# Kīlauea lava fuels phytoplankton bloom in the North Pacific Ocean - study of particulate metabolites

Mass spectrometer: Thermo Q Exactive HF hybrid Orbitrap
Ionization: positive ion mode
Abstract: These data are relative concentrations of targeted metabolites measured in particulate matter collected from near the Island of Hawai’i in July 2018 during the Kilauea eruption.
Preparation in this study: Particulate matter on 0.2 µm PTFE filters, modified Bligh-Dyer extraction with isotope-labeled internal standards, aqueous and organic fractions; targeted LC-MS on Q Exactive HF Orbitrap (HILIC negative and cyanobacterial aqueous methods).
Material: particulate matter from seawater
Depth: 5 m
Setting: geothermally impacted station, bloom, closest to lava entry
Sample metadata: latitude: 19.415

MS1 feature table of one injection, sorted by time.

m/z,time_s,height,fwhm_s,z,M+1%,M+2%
165.0911,75,2.2e5,9,-,-,-
148.5225,75,4.7e4,4,-,-,-
107.9509,75,4.1e4,4,-,-,-
186.9563,76,4.2e5,191,-,-,-
301.1151,76,1.4e5,5,-,-,-
142.0039,76,9.2e4,34,-,-,-
163.0117,76,4.7e4,6,-,-,-
264.0472,76,4.2e4,7,-,-,-
130.9665,76,2.8e5,174,-,-,-
216.0958,76,1.4e5,16,-,-,-
137.0598,76,9.0e4,122,-,-,-
213.9695,76,7.9e4,18,-,-,-
169.0859,76,7.5e4,153,-,-,-
162.0914,76,6.5e4,10,-,-,-
169.0668,76,5.4e4,6,-,-,-
313.2237,76,4.9e4,2,-,-,-
197.1536,76,4.5e4,82,-,-,-
159.9692,76,4.8e5,163,-,-,-
261.1446,76,4.3e5,5,1,11,-
226.0532,76,1.5e5,246,-,-,-
131.9299,76,1.5e5,139,-,-,-
296.6058,76,1.5e5,3,-,-,-
155.1066,76,1.3e5,73,-,-,-
137.0962,76,1.3e5,20,-,-,-
100.5104,76,1.1e5,134,-,-,-
143.0703,76,1.0e5,108,-,-,-
159.0111,76,6.2e4,24,-,-,-
153.0546,76,5.9e4,54,-,-,-
185.1173,76,5.7e4,94,-,-,-
95.5460,76,4.7e4,7,-,-,-
263.9260,76,4.5e4,9,-,-,-
181.0859,76,4.1e4,4,-,-,-
110.5220,77,1.2e5,2,-,-,-
99.0141,77,9.5e4,5,-,-,-
248.0507,77,8.4e4,158,-,-,-
211.0616,77,6.0e4,73,-,-,-
193.1313,77,4.7e4,6,-,-,-
281.9200,77,4.6e4,2,-,-,-
148.9770,77,4.9e5,162,-,-,-
283.1265,77,6.0e4,3,-,-,-
215.0895,77,2.9e5,45,-,-,-
135.0442,77,6.3e4,9,-,-,-
260.1509,77,5.2e4,37,-,-,-
236.9853,78,1.2e5,130,-,-,-
107.0859,78,1.1e5,37,-,-,-
143.1067,78,2.9e5,4,-,-,-
228.1052,78,7.3e4,32,-,-,-
147.9897,78,7.1e4,130,-,-,-
159.5597,78,5.7e4,7,-,-,-
284.2068,78,6.6e5,2,1,13,-
146.9613,78,1.2e5,162,-,-,-
277.1048,78,8.1e4,3,-,-,-
158.1540,78,4.0e4,8,-,-,-
163.0753,79,7.5e4,50,-,-,-
180.5737,79,7.0e4,11,-,-,-
99.0141,79,9.1e4,5,-,-,-
201.1098,79,2.1e5,5,-,-,-
253.1480,79,5.1e4,2,-,-,-
153.9934,79,4.0e4,2,-,-,-
130.0864,80,4.9e4,62,-,-,-
181.9882,80,4.4e4,6,-,-,-
162.0149,80,4.0e4,2,-,-,-
152.0567,80,8.6e5,3,1,5,-
176.9719,80,4.8e5,177,-,-,-
268.1041,80,2.7e5,3,-,-,-
194.1288,80,2.2e5,3,-,-,-
253.1282,80,1.1e5,3,-,-,-
160.0228,80,8.5e4,8,-,-,-
290.0860,80,8.2e4,2,-,-,-
310.1398,80,6.7e4,3,-,-,-
298.1861,80,5.8e4,3,-,-,-
191.9561,80,5.6e4,95,-,-,-
197.1174,80,4.5e4,14,-,-,-
275.1101,80,3.1e5,3,-,-,-
178.1227,80,2.4e5,6,-,-,-
223.1077,80,1.4e5,3,-,-,-
270.1550,80,1.0e5,3,-,-,-
316.1968,80,6.7e4,4,-,-,-
148.1121,80,5.7e4,34,-,-,-
133.9269,80,5.4e4,38,-,-,-
159.9641,80,5.2e4,9,-,-,-
110.5220,81,1.4e5,6,-,-,-
183.9884,81,7.3e4,6,-,-,-
195.1016,81,5.8e4,11,-,-,-
321.1520,81,5.7e4,4,-,-,-
193.0836,81,4.0e4,2,-,-,-
135.9651,81,4.6e4,140,-,-,-
369.0505,81,3.8e4,2,-,-,-
284.0990,81,9.9e4,3,-,-,-
111.0920,81,4.3e4,15,-,-,-
214.9005,81,4.2e4,5,-,-,-
159.9643,82,5.0e4,4,-,-,-
141.0545,82,4.5e4,3,-,-,-
212.0855,82,4.2e4,1,-,-,-
223.0635,82,4.1e4,6,-,-,-
150.0852,82,2.6e5,4,1,17,-
232.1544,82,1.7e5,3,-,-,-
216.0963,82,1.6e5,19,-,-,-
234.0675,82,1.3e5,3,-,-,-
213.2831,82,4.5e4,5,-,-,-
177.9462,82,4.5e4,9,-,-,-
178.0862,82,3.2e5,2,-,-,-
127.0504,82,1.8e5,2,-,-,-
208.1332,82,8.8e4,4,-,-,-
265.0795,82,7.6e4,2,-,-,-
183.0364,82,4.5e4,20,-,-,-
176.9522,83,4.6e4,10,-,-,-
104.1074,83,3.7e4,3,-,-,-
331.0729,83,3.9e4,3,-,-,-
183.9651,83,3.8e4,3,-,-,-
178.0723,83,1.6e5,4,-,-,-
141.9835,83,7.5e4,24,-,-,-
126.9556,83,4.3e4,169,-,-,-
94.5463,83,2.8e5,6,-,-,-
180.5744,83,9.0e4,3,-,-,-
237.1233,84,5.8e4,2,-,-,-
154.9802,84,4.0e4,25,-,-,-
101.0533,84,3.9e4,15,-,-,-
99.0139,84,7.2e4,2,-,-,-
105.0703,84,6.7e4,26,-,-,-
372.7163,84,7.7e4,2,-,-,-
125.0711,84,5.2e4,17,-,-,-
127.0391,84,4.9e4,5,-,-,-
173.9595,84,4.6e4,9,-,-,-
161.0961,85,4.1e4,9,-,-,-
379.6336,85,9.0e4,3,-,-,-
234.9470,85,6.9e4,95,-,-,-
99.0140,85,6.8e4,3,-,-,-
210.0611,85,4.8e4,4,-,-,-
95.5460,85,4.7e4,5,-,-,-
295.1289,85,3.8e4,3,-,-,-
199.1329,85,3.8e4,4,-,-,-
239.1755,85,5.2e5,2,1,13,-
117.1025,85,1.2e5,3,-,-,-
226.0386,85,5.7e4,5,-,-,-
94.5461,86,3.0e5,4,-,-,-
200.9912,86,5.3e4,10,-,-,-
186.1853,86,4.7e4,13,-,-,-
159.9619,86,4.4e4,71,-,-,-
114.4977,86,3.9e4,3,-,-,-
151.0753,86,5.5e4,71,-,-,-
115.0950,86,3.9e4,12,-,-,-
124.0871,86,1.2e5,13,-,-,-
123.0555,86,4.1e4,11,-,-,-
248.1699,87,5.8e4,9,-,-,-
179.0678,87,4.3e4,4,-,-,-
180.5745,87,8.1e4,7,-,-,-
220.0830,87,4.5e4,2,-,-,-
239.0890,87,5.6e4,4,-,-,-
250.0935,87,5.2e4,2,-,-,-
247.1667,88,4.8e5,8,-,-,-
157.0860,88,1.3e5,90,-,-,-
246.0366,88,9.3e4,3,-,-,-
99.0141,88,8.4e4,4,-,-,-
183.9884,88,7.1e4,5,-,-,-
141.9834,88,9.2e4,5,-,-,-
200.9911,88,5.0e4,3,-,-,-
159.5597,88,3.9e4,2,-,-,-
241.6579,88,6.3e4,4,-,-,-
148.5225,88,3.8e4,5,-,-,-
226.1438,89,2.8e5,5,-,-,-
230.0594,89,2.1e5,3,-,-,-
217.9538,89,4.0e4,4,-,-,-
94.5465,89,2.9e5,7,-,-,-
142.0863,89,5.1e4,5,-,-,-
98.0140,89,3.8e4,6,-,-,-
181.0835,90,7.1e4,5,-,-,-
403.1211,90,5.0e4,3,-,-,-
94.5464,90,2.6e5,6,-,-,-
229.1548,90,1.2e5,4,-,-,-
95.5460,90,4.8e4,7,-,-,-
141.9834,91,6.4e4,4,-,-,-
160.0228,91,6.2e4,12,-,-,-
151.9786,91,3.9e4,16,-,-,-
191.9779,91,3.8e4,3,-,-,-
181.1273,91,2.2e5,2,-,-,-
127.0391,91,4.0e4,7,-,-,-
253.1183,92,8.1e4,3,-,-,-
138.0883,92,7.6e4,2,-,-,-
164.1009,92,5.0e4,1,-,-,-
185.9419,92,4.1e4,33,-,-,-
231.1703,92,1.2e5,4,-,-,-
169.1273,92,8.6e4,2,-,-,-
216.9396,92,4.5e4,63,-,-,-
180.5746,92,5.7e4,2,-,-,-
149.0961,92,4.0e4,13,-,-,-
99.0140,93,9.3e4,4,-,-,-
166.0801,93,5.7e4,5,-,-,-
203.0915,93,5.7e4,3,-,-,-
214.0636,93,4.3e4,13,-,-,-
183.9884,93,7.9e4,9,-,-,-
180.1362,93,4.7e4,2,-,-,-
223.1077,93,9.6e4,3,-,-,-
172.9963,93,3.7e4,30,-,-,-
196.0830,94,6.3e5,3,1,7,-
149.1173,94,5.1e4,4,-,-,-
167.0689,94,4.3e4,8,-,-,-
171.0992,94,3.7e5,3,-,-,-
141.9834,94,6.9e4,2,-,-,-
120.0810,94,4.0e4,8,-,-,-
94.5461,94,2.2e5,3,-,-,-
110.0604,94,6.1e4,91,-,-,-
222.5912,95,5.7e4,20,-,-,-
280.1292,95,5.0e4,2,-,-,-
180.5739,95,4.9e4,8,-,-,-
180.5746,95,6.7e4,3,-,-,-
200.9911,95,4.7e4,4,-,-,-
167.0694,95,4.5e4,15,-,-,-
117.9598,96,8.1e4,156,-,-,-
141.9835,96,7.9e4,3,-,-,-
159.9648,96,5.1e4,104,-,-,-
276.9132,96,4.0e4,18,-,-,-
99.0141,96,1.0e5,5,-,-,-
174.9566,96,9.2e4,156,-,-,-
263.9260,96,3.9e4,14,-,-,-
94.5461,96,2.4e5,4,-,-,-
167.1067,96,1.1e5,130,-,-,-
179.9813,97,3.8e4,4,-,-,-
111.5222,97,4.4e4,26,-,-,-
237.9196,97,3.9e4,12,-,-,-
163.0424,97,5.7e4,3,-,-,-
231.1703,98,1.5e5,3,-,-,-
216.0490,98,5.1e4,2,-,-,-
328.2330,98,3.1e5,3,1,16,-
321.1311,98,4.3e4,1,-,-,-
110.5220,98,1.8e5,10,-,-,-
195.1016,99,6.2e4,105,-,-,-
125.0711,99,4.1e4,5,-,-,-
237.1234,100,9.8e4,3,-,-,-
170.9577,100,8.2e4,152,-,-,-
140.0706,100,3.9e4,3,-,-,-
314.1809,100,1.8e5,3,-,-,-
319.1363,100,9.1e4,3,-,-,-
294.1447,100,7.4e4,3,-,-,-
297.1544,100,6.9e4,2,-,-,-
200.9912,100,4.6e4,9,-,-,-
99.0141,101,7.8e4,4,-,-,-
360.2227,101,4.9e4,4,-,-,-
195.1380,101,4.2e4,137,-,-,-
382.8372,101,3.7e4,34,-,-,-
213.1097,101,5.4e4,3,-,-,-
110.5220,102,1.7e5,10,-,-,-
302.1962,102,1.2e5,3,-,-,-
267.1339,102,4.4e4,3,-,-,-
281.1067,102,3.8e4,2,-,-,-
94.5460,102,2.2e5,5,-,-,-
213.2831,103,3.9e4,3,-,-,-
197.1222,103,6.4e4,3,-,-,-
128.0708,103,5.3e4,7,-,-,-
245.1359,103,4.2e4,6,-,-,-
194.1392,104,4.2e4,2,-,-,-
354.0887,104,3.9e4,5,-,-,-
181.0856,104,4.1e4,3,-,-,-
180.5737,105,4.4e4,8,-,-,-
303.8838,105,1.1e5,140,-,-,-
160.0228,105,6.9e4,12,-,-,-
124.0413,105,5.5e5,12,-,-,-
114.0736,106,4.5e5,3,-,-,-
94.5464,106,1.9e5,8,-,-,-
281.1496,106,4.9e4,4,-,-,-
215.1253,106,4.0e5,5,1,11,-
193.1435,106,7.7e4,6,-,-,-
134.0635,107,9.8e4,5,-,-,-
141.9835,107,8.2e4,12,-,-,-
128.9509,107,5.7e5,283,-,-,-
270.1335,107,6.1e4,4,-,-,-
200.9907,107,4.4e4,3,-,-,-
181.0854,107,3.8e4,3,-,-,-
112.0760,108,4.3e4,120,-,-,-
295.1288,108,9.7e4,5,-,-,-
141.0545,108,4.4e4,16,-,-,-
95.5460,109,3.8e4,16,-,-,-
111.5220,109,4.5e4,3,-,-,-
141.9834,109,8.4e4,4,-,-,-
296.1355,109,7.1e4,2,-,-,-
284.1491,109,5.6e4,5,-,-,-
167.0701,109,4.4e4,10,-,-,-
180.5746,110,4.7e4,11,-,-,-
222.5913,111,5.0e4,18,-,-,-
246.1699,112,4.3e4,4,-,-,-
216.0956,112,1.4e5,59,-,-,-
94.5462,113,1.9e5,4,-,-,-
385.1103,113,1.6e5,3,-,-,-
407.0923,113,6.0e4,3,-,-,-
111.5222,113,5.1e4,18,-,-,-
141.9833,114,7.0e4,5,-,-,-
214.9005,114,4.2e4,16,-,-,-
213.2829,114,4.2e4,16,-,-,-
171.1013,115,6.9e4,4,-,-,-
200.9910,115,4.5e4,6,-,-,-
99.0141,116,8.5e4,14,-,-,-
209.1195,116,9.1e4,3,-,-,-
192.0928,116,8.6e4,3,-,-,-
141.9834,116,7.0e4,4,-,-,-
171.1014,117,7.5e4,2,-,-,-
227.0791,117,7.4e4,3,-,-,-
146.0600,117,7.0e4,3,-,-,-
230.0980,117,6.0e4,2,-,-,-
130.0652,117,4.6e4,9,-,-,-
147.0663,117,4.5e4,3,-,-,-
124.0413,117,4.6e5,12,-,-,-
144.0808,117,5.6e4,5,-,-,-
167.0699,117,4.6e4,12,-,-,-
214.1152,117,4.5e4,15,-,-,-
227.1753,118,1.4e5,3,-,-,-
171.1014,118,6.5e4,2,-,-,-
180.5745,119,3.9e4,2,-,-,-
115.0756,119,8.2e4,108,-,-,-
214.0634,119,4.2e4,10,-,-,-
200.9906,119,4.9e4,3,-,-,-
141.9834,120,7.8e4,3,-,-,-
180.5742,120,3.7e4,3,-,-,-
246.1701,121,5.5e4,6,-,-,-
94.5462,121,1.9e5,11,-,-,-
173.9586,121,4.2e4,49,-,-,-
171.1015,122,7.1e4,3,-,-,-
181.0859,122,3.9e4,28,-,-,-
99.0141,123,8.5e4,6,-,-,-
141.9835,123,7.8e4,2,-,-,-
200.9904,123,4.3e4,7,-,-,-
168.0958,123,1.7e5,3,-,-,-
150.0852,123,1.4e5,3,-,-,-
180.5744,123,4.7e4,8,-,-,-
167.0339,123,4.3e4,6,-,-,-
222.5921,124,5.1e4,8,-,-,-
190.0777,124,4.7e4,2,-,-,-
171.1015,125,7.7e4,3,-,-,-
200.9912,125,4.4e4,7,-,-,-
151.9786,125,4.1e4,116,-,-,-
208.5750,125,3.7e4,6,-,-,-
327.2014,126,3.7e5,4,1,17,-
349.1834,126,3.2e5,4,1,13,-
372.2594,126,1.4e5,4,1,21,-
108.5179,127,3.8e4,27,-,-,-
141.9835,127,8.0e4,6,-,-,-
145.0001,127,7.5e4,160,-,-,-
253.1910,127,5.9e4,3,-,-,-
298.0969,127,1.2e5,3,-,-,-
171.1015,128,8.6e4,4,-,-,-
141.0545,128,4.2e4,10,-,-,-
167.0699,128,4.1e4,3,-,-,-
136.0758,128,7.9e4,6,-,-,-
124.0413,129,4.4e5,10,-,-,-
94.5462,129,1.7e5,5,-,-,-
141.9834,130,7.8e4,2,-,-,-
180.5746,130,4.5e4,5,-,-,-
358.2072,130,1.7e5,3,1,19,-
184.5399,131,4.4e4,49,-,-,-
212.0919,131,4.2e4,3,-,-,-
227.1754,131,1.2e5,4,-,-,-
214.0640,131,4.8e4,13,-,-,-
99.0141,132,9.6e4,5,-,-,-
111.5222,132,6.6e4,2,-,-,-
200.9907,133,4.1e4,5,-,-,-
148.5224,133,3.9e4,35,-,-,-
99.0141,133,9.6e4,2,-,-,-
94.5464,133,1.5e5,8,-,-,-
284.1493,133,1.4e5,4,-,-,-
180.5744,134,4.7e4,4,-,-,-
113.0359,134,3.8e4,8,-,-,-
214.1152,134,4.3e4,19,-,-,-
94.5465,135,1.8e5,8,-,-,-
158.1176,135,6.5e4,7,-,-,-
265.1547,135,3.9e4,3,-,-,-
99.0141,136,9.2e4,5,-,-,-
111.5219,136,4.1e4,2,-,-,-
111.0206,136,5.2e5,67,-,-,-
167.0701,136,4.2e4,4,-,-,-
222.5934,137,4.2e4,5,-,-,-
200.9912,137,5.4e4,6,-,-,-
174.1125,138,1.0e5,3,-,-,-
141.9835,138,7.8e4,9,-,-,-
156.1019,139,7.9e4,4,-,-,-
133.9747,139,6.1e4,140,-,-,-
128.1071,139,6.8e4,5,-,-,-
94.5466,139,1.4e5,7,-,-,-
147.0991,140,2.1e5,2,-,-,-
180.5743,140,4.9e4,7,-,-,-
245.1860,140,1.2e5,4,-,-,-
100.0332,140,4.0e4,9,-,-,-
141.9586,141,4.8e5,176,-,-,-
99.0140,141,9.0e4,4,-,-,-
141.0545,141,4.5e4,32,-,-,-
126.9721,141,1.1e5,211,-,-,-
141.9834,141,9.2e4,4,-,-,-
120.0889,141,8.2e4,3,-,-,-
161.0961,141,4.6e4,56,-,-,-
200.9910,141,4.6e4,3,-,-,-
124.0413,142,3.7e5,6,-,-,-
134.0934,142,3.1e5,3,1,10,-
121.0952,142,1.2e5,4,-,-,-
146.0918,142,1.2e5,3,-,-,-
245.1586,142,7.7e4,4,-,-,-
181.1273,142,6.4e4,4,-,-,-
378.2147,142,6.1e4,3,-,-,-
170.0270,142,9.1e4,230,-,-,-
118.0733,142,7.8e4,3,-,-,-
147.6415,142,7.0e4,4,-,-,-
148.5722,142,6.6e4,4,-,-,-
133.0856,142,5.2e4,3,-,-,-
